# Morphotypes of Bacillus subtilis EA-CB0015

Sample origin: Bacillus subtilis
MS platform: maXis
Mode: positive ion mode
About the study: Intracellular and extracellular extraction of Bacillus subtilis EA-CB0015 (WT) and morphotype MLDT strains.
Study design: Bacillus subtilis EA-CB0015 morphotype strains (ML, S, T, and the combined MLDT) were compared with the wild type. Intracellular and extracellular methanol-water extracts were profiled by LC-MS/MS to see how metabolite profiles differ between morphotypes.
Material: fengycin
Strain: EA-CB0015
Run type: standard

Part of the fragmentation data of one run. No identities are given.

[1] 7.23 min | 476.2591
- ++++, 50-100%: 362.265
- +++, 15-50%: 363.266, 251.043
- ++, 4-15%: 363.168, 473.377, 307.104
- +, 0-4%: 364.279, 253.257, 311.291, 124.094, 104.990, 474.356, 149.080, 185.119, 203.106, 252.151, 183.920, 364.175, 474.401, 170.037, 336.214, 154.090, 330.220, 123.091, 184.133, 201.124, 407.311, 318.247

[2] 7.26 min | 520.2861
- ++++, 50-100%: 406.293, 235.141, 518.426
- +++, 15-50%: 407.294, 459.396
- ++, 4-15%: 460.399, 518.311, 144.074, 330.223, 187.143, 334.270, 121.067, 95.085, 486.063, 236.142, 286.202, 152.146, 257.241, 196.148, 282.275, 391.286, 397.326, 168.172, 168.142, 185.137, 265.239, 517.392, 323.128

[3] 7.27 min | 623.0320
- ++++, 50-100%: 540.006, 623.031
- +++, 15-50%: 477.989, 558.016, 455.989, 475.994, 393.971
- ++, 4-15%: 541.008, 415.973, 331.953, 413.974, 351.957, 289.941, 457.983, 353.955, 290.924, 269.938, 291.939
- +, 0-4%: 395.966, 559.021, 373.957, 333.946, 391.974, 329.958, 354.940, 416.958, 478.991, 411.976

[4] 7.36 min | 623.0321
- ++++, 50-100%: 540.006, 623.030
- +++, 15-50%: 477.989, 558.018, 393.967, 455.986, 413.974, 475.993
- ++, 4-15%: 415.973, 541.006, 331.952, 457.979, 289.942, 269.937, 351.963, 353.957, 478.981, 304.258, 125.992, 287.947, 291.942, 373.960, 559.023
- +, 0-4%: 602.025, 414.962, 391.973

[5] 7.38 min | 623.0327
- ++++, 50-100%: 623.031, 540.005
- +++, 15-50%: 477.989, 558.016, 455.986, 475.994, 393.968, 415.969
- ++, 4-15%: 413.976, 304.262, 331.953, 541.008, 351.961, 289.943, 269.938, 373.963, 287.946, 353.955, 457.984, 305.263, 329.959, 478.981, 274.274, 291.942, 248.978, 477.000

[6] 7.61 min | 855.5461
- ++++, 50-100%: 226.117
- +++, 15-50%: 458.260, 233.145, 115.089, 370.257, 352.241, 327.165
- ++, 4-15%: 714.909, 354.265, 215.140, 227.124, 309.163, 441.241, 310.139, 371.275, 280.264, 368.280, 384.274, 198.126, 187.142, 342.262, 219.136, 199.136, 240.227, 480.346, 213.125, 102.055, 440.243

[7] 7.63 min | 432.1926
- ++++, 50-100%: 149.024, 432.197
- +++, 15-50%: 302.055, 301.047, 330.088, 274.064
- ++, 4-15%: 304.052, 286.026, 266.082, 311.296, 172.052, 303.053, 200.085, 300.040, 258.027, 276.061, 274.027, 331.092, 174.042, 275.063, 132.043, 267.099, 171.046, 404.158, 226.062, 348.096, 403.158, 242.257

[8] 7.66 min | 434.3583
- ++++, 50-100%: 149.025
- +++, 15-50%: 432.194, 302.050, 434.356, 274.062, 301.049, 303.056
- ++, 4-15%: 198.029, 267.086, 304.049, 286.024, 266.081, 330.087, 171.045, 174.049, 172.051, 332.089, 276.057, 331.084, 200.078, 276.029, 248.036, 284.187, 350.087, 403.156, 184.166, 348.104, 201.086

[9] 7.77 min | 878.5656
- ++++, 50-100%: 458.262, 233.149, 226.119
- +++, 15-50%: 441.234, 459.264, 619.312, 187.141, 115.083
- ++, 4-15%: 102.054, 215.132, 327.166, 442.248, 460.272, 227.126, 230.110, 525.368, 737.416, 456.250, 99.094, 408.225, 496.361, 384.290, 113.074, 687.423, 312.162, 370.299, 472.269, 601.292

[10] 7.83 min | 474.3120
- ++++, 50-100%: 362.185, 306.125
- +++, 15-50%: 250.062, 307.124, 363.190, 418.253
- ++, 4-15%: 251.064, 147.116, 181.172, 419.248
- +, 0-4%: 174.030, 474.312, 364.187, 250.027, 471.379, 308.126, 219.128, 362.058

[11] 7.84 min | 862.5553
- ++++, 50-100%: 226.118
- +++, 15-50%: 384.272, 458.258, 247.165, 115.086, 327.163, 240.230, 472.270, 309.157, 227.120, 146.118
- ++, 4-15%: 233.148, 116.089, 282.275, 370.271, 482.362, 167.143, 496.285, 102.053, 484.341, 558.303, 559.318, 529.782, 459.269, 326.261, 357.274, 296.266, 442.246

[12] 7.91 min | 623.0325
- ++++, 50-100%: 540.006, 623.034
- +++, 15-50%: 477.990, 558.017, 475.994, 393.970, 455.987, 413.977
- ++, 4-15%: 415.973, 541.010, 331.953, 351.960, 289.943, 204.973, 269.937, 373.966, 478.989, 287.948, 125.991, 457.986, 329.957, 274.934, 290.924, 353.956
- +, 0-4%: 311.947, 349.965, 416.966

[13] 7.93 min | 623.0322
- ++++, 50-100%: 540.006, 623.033
- +++, 15-50%: 477.988, 558.017, 475.995, 393.970, 455.986, 415.971, 413.977
- ++, 4-15%: 541.008, 331.949, 351.959, 457.984, 289.941, 478.991, 395.968, 353.954, 269.936, 291.940, 311.949, 333.947
- +, 0-4%: 559.018, 248.978, 274.934, 373.968, 391.976, 309.952, 290.926

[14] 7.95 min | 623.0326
- ++++, 50-100%: 623.033, 540.006
- +++, 15-50%: 477.987, 558.017, 393.972, 475.992, 455.986
- ++, 4-15%: 415.970, 541.010, 351.959, 331.955, 413.979, 312.325, 333.946, 457.980, 478.986, 287.945, 245.936, 373.967, 291.937, 311.946, 559.019
- +, 0-4%: 125.993, 329.951, 292.921, 290.931, 353.954

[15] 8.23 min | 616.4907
- ++++, 50-100%: 616.491, 320.256
- +++, 15-50%: 319.218
- ++, 4-15%: 334.232, 321.254, 613.479, 329.242, 332.228, 336.257
- +, 0-4%: 614.435, 614.473, 154.130, 540.003, 265.200, 223.088, 388.259, 475.998, 300.289, 175.078, 239.234, 338.262, 167.146, 277.225, 128.077, 409.200, 139.127, 155.181, 231.207

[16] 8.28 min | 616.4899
- ++++, 50-100%: 616.495, 320.257
- +++, 15-50%: 319.224, 321.252
- ++, 4-15%: 334.233, 614.464, 190.097, 334.292, 142.160, 195.177, 320.211, 284.880, 320.183, 362.329, 107.083, 217.071, 219.132, 304.208, 325.267, 362.270, 245.232, 557.475, 181.090, 281.142, 448.383, 228.240, 288.236, 434.376

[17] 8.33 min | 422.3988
- ++++, 50-100%: 184.169, 306.276, 186.186
- ++, 4-15%: 307.281, 187.158, 109.097, 187.189, 156.143, 422.398, 177.082, 126.131, 167.155, 216.990, 107.094, 143.107, 315.135, 389.312, 169.160, 206.121, 142.129, 308.281, 365.141, 295.148, 404.349, 105.069, 183.186, 182.126

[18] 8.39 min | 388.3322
- ++++, 50-100%: 388.334
- +++, 15-50%: 256.264
- ++, 4-15%: 149.024, 114.128, 352.360
- +, 0-4%: 257.265, 102.092, 97.104, 220.147, 150.103, 116.109, 238.242, 137.095, 115.122, 239.242, 101.060, 208.129, 152.101, 106.048, 121.027, 353.381, 165.164, 175.032

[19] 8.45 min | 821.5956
- ++++, 50-100%: 821.594
- ++, 4-15%: 280.264, 193.123, 261.216, 163.096
- +, 0-4%: 226.109, 487.408, 310.145, 407.219, 618.482, 139.120, 441.210, 115.093, 448.367, 541.306, 201.125, 285.294, 154.129, 125.128, 125.077, 449.391, 685.531, 441.447, 529.403, 131.047, 240.905, 368.196, 504.456

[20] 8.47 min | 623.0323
- ++++, 50-100%: 623.031, 540.006
- +++, 15-50%: 477.989, 558.017, 475.995, 393.969, 455.985
- ++, 4-15%: 415.972, 413.975, 331.956, 541.006, 289.943, 351.958, 457.983, 287.947, 353.956, 309.949, 373.968, 559.020, 391.970
- +, 0-4%: 269.942, 456.982, 245.935, 247.936, 371.972, 478.986, 349.963, 125.993

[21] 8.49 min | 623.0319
- ++++, 50-100%: 540.007, 623.032
- +++, 15-50%: 477.990, 558.017, 393.971, 475.991, 455.987, 415.971
- ++, 4-15%: 413.977, 331.954, 351.960, 541.007, 457.979, 289.942, 353.959, 311.946, 290.924, 287.947, 416.959, 349.960, 329.958, 478.983, 333.949, 476.998, 373.964, 247.936
- +, 0-4%: 269.939, 248.978

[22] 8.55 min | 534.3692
- ++++, 50-100%: 377.188, 280.262, 296.258
- +++, 15-50%: 321.123, 282.278, 433.246, 278.247, 294.239, 109.102, 169.123, 156.141
- ++, 4-15%: 265.065, 119.086, 135.117, 320.255, 518.509, 147.120, 262.248, 127.109, 279.251, 281.266, 516.492, 378.192, 280.226, 261.217, 170.153, 245.233, 149.137

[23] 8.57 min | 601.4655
- ++++, 50-100%: 601.465
- ++, 4-15%: 599.442, 293.210, 179.138, 142.157, 264.265, 263.249, 599.516, 251.175, 462.217, 283.272
- +, 0-4%: 346.242, 261.194, 245.232, 263.099, 195.182, 280.254, 598.491, 153.131, 177.125, 292.221, 266.242, 274.282, 165.100, 350.283, 182.158, 543.277, 179.109

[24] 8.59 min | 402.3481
- ++++, 50-100%: 402.349
- +++, 15-50%: 256.263, 128.145
- ++, 4-15%: 366.371
- +, 0-4%: 257.265, 248.176, 102.095, 239.233, 164.119, 111.120, 367.370, 164.103, 116.108, 400.387, 138.128, 258.266, 129.148, 151.990, 95.084, 261.885, 129.128, 109.102, 117.106, 186.186, 190.892, 284.278, 107.084, 166.116

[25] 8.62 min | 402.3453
- ++++, 50-100%: 402.346
- +++, 15-50%: 256.267
- ++, 4-15%: 128.142, 257.265, 366.369, 298.305, 367.383, 164.118, 235.061, 121.064, 139.115, 212.928, 228.181, 263.174, 225.934, 259.912, 258.151

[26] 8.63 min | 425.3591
- ++++, 50-100%: 425.360
- ++, 4-15%: 123.116, 246.232, 287.123, 299.251, 140.109, 100.108, 257.255, 422.443, 114.092, 170.180, 278.133, 107.086, 217.133, 135.074, 184.167

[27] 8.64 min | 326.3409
- ++++, 50-100%: 326.342
- +, 0-4%: 212.880, 184.171, 219.207, 136.123, 217.884, 266.157, 135.122, 187.111, 225.162, 167.143, 279.107, 173.000, 144.138, 297.083

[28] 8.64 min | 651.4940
- ++++, 50-100%: 280.262
- +++, 15-50%: 282.276, 228.230, 262.252, 284.294, 245.223, 156.137, 147.117, 285.298, 298.265, 518.488, 163.149, 235.206, 263.242
- ++, 4-15%: 502.500, 95.090, 256.265, 264.266, 359.038, 339.999, 253.214, 153.126, 501.484, 281.275, 266.283, 158.157, 210.182, 264.236

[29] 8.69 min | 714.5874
- ++++, 50-100%: 376.258, 388.256
- +++, 15-50%: 377.266, 389.263, 157.135, 712.596, 140.109
- ++, 4-15%: 303.225, 435.356, 173.137, 263.234, 394.268, 390.272, 301.108, 95.083, 223.094, 376.199, 378.270, 421.378, 414.346, 165.164, 245.230, 132.103, 431.283, 158.145, 142.046, 320.258, 169.083

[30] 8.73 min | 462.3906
- ++++, 50-100%: 462.388
- +++, 15-50%: 282.281
- ++, 4-15%: 172.173, 184.208, 137.130, 200.195, 320.254, 159.017, 226.218, 302.247, 201.019, 107.089, 177.061, 282.216, 293.187, 140.149, 123.041, 172.125, 283.260, 161.052, 196.129, 222.237, 189.163, 155.183, 159.121, 119.084, 224.211, 123.109

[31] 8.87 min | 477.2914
- ++++, 50-100%: 253.042
- +++, 15-50%: 309.104
- ++, 4-15%: 365.164, 310.110, 147.117, 254.044
- +, 0-4%: 271.054, 366.172, 177.008, 311.109, 309.064, 105.069, 133.102

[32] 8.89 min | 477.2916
- ++++, 50-100%: 253.042
- +++, 15-50%: 309.105, 147.118, 365.167, 254.045, 310.112, 240.234
- ++, 4-15%: 475.414, 171.017, 182.157, 173.009, 460.424, 120.092, 180.078, 252.994, 171.155, 206.120, 238.220, 275.086, 252.058, 253.246, 366.181, 282.108, 139.112, 433.250, 301.797, 195.003, 462.422

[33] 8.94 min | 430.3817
- ++++, 50-100%: 430.381
- +++, 15-50%: 156.175, 394.401, 256.261
- ++, 4-15%: 157.178, 183.102, 257.264, 135.086, 239.237
- +, 0-4%: 311.284, 232.063, 395.400, 103.095, 289.106, 277.091, 284.191, 95.085, 109.108, 186.180, 193.051, 275.106, 102.088, 142.155, 375.195, 109.089, 203.181, 392.427, 282.232

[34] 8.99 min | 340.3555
- ++++, 50-100%: 340.354
- ++, 4-15%: 209.077, 256.251, 95.089, 97.064, 199.118, 116.112, 156.132, 122.110, 117.072, 157.129, 295.107, 163.140, 191.176, 291.292, 296.328, 158.153, 114.092, 171.115, 222.125, 97.103, 130.120, 212.193, 338.332

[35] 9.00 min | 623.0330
- ++++, 50-100%: 540.005, 623.031
- +++, 15-50%: 477.990, 558.015, 475.993, 393.969, 415.972, 455.990, 413.976
- ++, 4-15%: 541.009, 331.952, 289.945, 351.959, 457.986, 478.983, 349.960, 269.941, 291.936, 290.928, 416.974, 602.027, 353.956, 311.948
- +, 0-4%: 125.993, 247.937, 333.946, 287.947, 373.959

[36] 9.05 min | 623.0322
- ++++, 50-100%: 623.031, 540.005
- +++, 15-50%: 477.989, 558.015, 393.971, 475.989, 455.987, 415.972
- ++, 4-15%: 413.975, 331.953, 541.010, 351.959, 457.982, 290.927, 478.997, 333.947, 289.944, 291.936, 395.964, 353.953, 274.931, 204.975, 329.954, 391.973, 559.019
- +, 0-4%: 352.942, 416.953, 269.934

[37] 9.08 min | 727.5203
- ++++, 50-100%: 613.526
- +++, 15-50%: 614.529, 727.524
- ++, 4-15%: 647.420, 613.458, 320.256, 615.539, 648.424, 611.508, 687.400, 609.381, 562.498, 616.525, 724.594, 725.549, 556.470
- +, 0-4%: 184.166, 332.257, 665.435, 245.230, 685.469, 271.122, 268.275, 295.163, 263.238, 280.259, 318.242, 333.259

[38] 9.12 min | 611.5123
- ++++, 50-100%: 611.512
- ++, 4-15%: 330.237, 284.296, 238.251, 318.244, 609.338, 106.053, 256.263, 239.255
- +, 0-4%: 280.253, 237.114, 318.213, 245.227, 263.232, 261.223, 540.469, 319.235, 279.229, 266.293, 609.494, 331.252, 223.091, 285.286, 296.212, 193.090, 477.472, 195.171, 183.137

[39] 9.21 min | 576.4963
- ++++, 50-100%: 320.252, 576.496
- +++, 15-50%: 321.257, 282.279
- ++, 4-15%: 574.474, 574.497, 183.139, 542.492, 141.127, 263.236, 175.147, 306.240, 280.268, 515.460, 109.094, 295.284, 573.397, 243.206, 279.218, 573.504, 149.131, 310.258, 454.291, 175.111, 293.207, 340.260, 309.180, 310.309

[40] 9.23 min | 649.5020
- ++++, 50-100%: 613.526
- +++, 15-50%: 614.527
- ++, 4-15%: 649.497, 157.132, 646.569, 615.537, 320.254, 332.254, 296.255, 647.424, 280.265, 335.278
- +, 0-4%: 140.108, 537.275, 165.160, 333.263, 135.117, 208.201, 391.292, 282.824, 522.527, 647.566, 614.414, 266.087, 336.339, 391.242, 191.037, 224.102

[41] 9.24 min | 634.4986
- ++++, 50-100%: 282.279
- +++, 15-50%: 264.266, 283.281, 280.265
- ++, 4-15%: 284.292, 266.285, 520.506, 265.276, 500.482, 502.499, 247.241, 521.510, 256.255, 109.101, 503.499, 281.270, 135.120, 233.220
- +, 0-4%: 182.188, 163.150, 265.247, 149.136, 367.247, 158.154, 422.447, 576.509, 256.281, 432.424

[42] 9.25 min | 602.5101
- ++++, 50-100%: 320.254, 602.514
- ++, 4-15%: 321.253, 256.262, 600.512, 322.260, 600.574, 308.220, 179.177, 318.233, 124.093, 175.127, 319.129, 299.256
- +, 0-4%: 280.234, 169.051, 208.169, 349.258, 419.185, 292.266, 346.267, 573.460, 119.083, 268.034, 268.820, 363.312, 133.100, 212.194

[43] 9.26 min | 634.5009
- ++++, 50-100%: 282.279
- +++, 15-50%: 264.269, 283.283
- ++, 4-15%: 502.497, 265.272, 520.502, 135.116, 280.262, 632.459, 95.089, 631.448, 281.267, 266.288, 247.241, 602.536, 182.195, 320.257
- +, 0-4%: 262.247, 503.501, 420.421, 180.178, 158.154, 142.157, 504.515, 137.132, 107.085, 165.162, 284.284

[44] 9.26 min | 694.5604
- ++++, 50-100%: 694.561
- ++, 4-15%: 541.466, 542.469, 401.291, 123.043, 537.281, 502.493, 593.335, 387.164, 583.433, 443.239
- +, 0-4%: 263.226, 310.236, 389.222, 649.397, 133.068, 443.362, 109.098, 237.107, 377.323, 650.412, 142.165, 363.170, 576.490, 234.019, 692.447, 538.286, 284.258

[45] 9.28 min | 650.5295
- ++++, 50-100%: 650.534
- +++, 15-50%: 613.520
- ++, 4-15%: 614.531, 537.279, 481.212, 357.262, 425.148, 320.254
- +, 0-4%: 369.082, 615.535, 538.278, 168.137, 141.128, 171.151, 282.283, 153.053, 647.462, 190.906, 335.292, 163.062, 482.210, 522.436, 198.053, 542.491, 590.358, 357.186, 331.110, 593.359

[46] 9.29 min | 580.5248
- ++++, 50-100%: 284.293
- +++, 15-50%: 577.500, 266.281, 504.516, 263.236, 321.256, 320.255, 245.223, 578.511, 280.265, 161.130, 193.162
- ++, 4-15%: 135.115, 522.516, 179.142, 298.272, 264.242, 282.274, 198.185, 299.245, 109.097, 256.266, 268.261, 578.469, 111.080, 149.131, 279.231, 542.490

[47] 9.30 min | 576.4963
- ++++, 50-100%: 576.496, 320.257
- +++, 15-50%: 321.254
- ++, 4-15%: 131.842, 263.238, 95.087, 574.499
- +, 0-4%: 294.281, 318.236, 135.117, 161.134, 542.486, 298.267, 540.477, 299.255, 115.060, 261.228, 279.237, 574.426, 147.114, 175.150, 294.236, 123.117, 243.211, 265.249, 444.238, 281.251, 574.306

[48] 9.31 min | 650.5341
- ++++, 50-100%: 650.532
- ++, 4-15%: 613.538, 292.264, 357.256, 614.533
- +, 0-4%: 168.138, 263.237, 280.264, 647.525, 212.240, 537.274, 615.548, 369.088, 337.305, 392.324, 245.229, 481.204, 141.054, 397.186, 407.150, 616.578, 189.158, 588.490, 303.109, 391.292, 266.298, 319.170, 221.212

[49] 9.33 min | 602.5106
- ++++, 50-100%: 602.512, 320.254
- ++, 4-15%: 321.260
- +, 0-4%: 544.505, 239.235, 600.436, 135.118, 599.515, 265.106, 600.517, 599.421, 156.134, 308.292, 155.141, 279.243, 257.270, 288.222, 280.226

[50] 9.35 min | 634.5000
- ++++, 50-100%: 282.279, 264.268
- +++, 15-50%: 266.284, 284.293, 283.282, 504.511
- ++, 4-15%: 520.514, 502.491, 267.289, 109.101, 280.264, 601.526, 265.269, 522.519, 239.241, 256.264, 135.114, 505.520, 149.136, 285.289, 576.482, 165.166, 224.240, 420.425, 210.214, 394.401
- +, 0-4%: 268.297, 222.221

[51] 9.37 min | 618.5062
- ++++, 50-100%: 266.282, 540.006
- +++, 15-50%: 504.511, 477.987, 558.019, 505.516, 267.288, 393.969, 331.954, 455.990, 415.970
- ++, 4-15%: 475.995, 413.974, 457.979, 539.949, 256.258, 349.966, 502.497, 109.104, 311.950, 196.205, 290.932, 182.187, 289.945, 538.009, 239.236, 287.944, 616.491
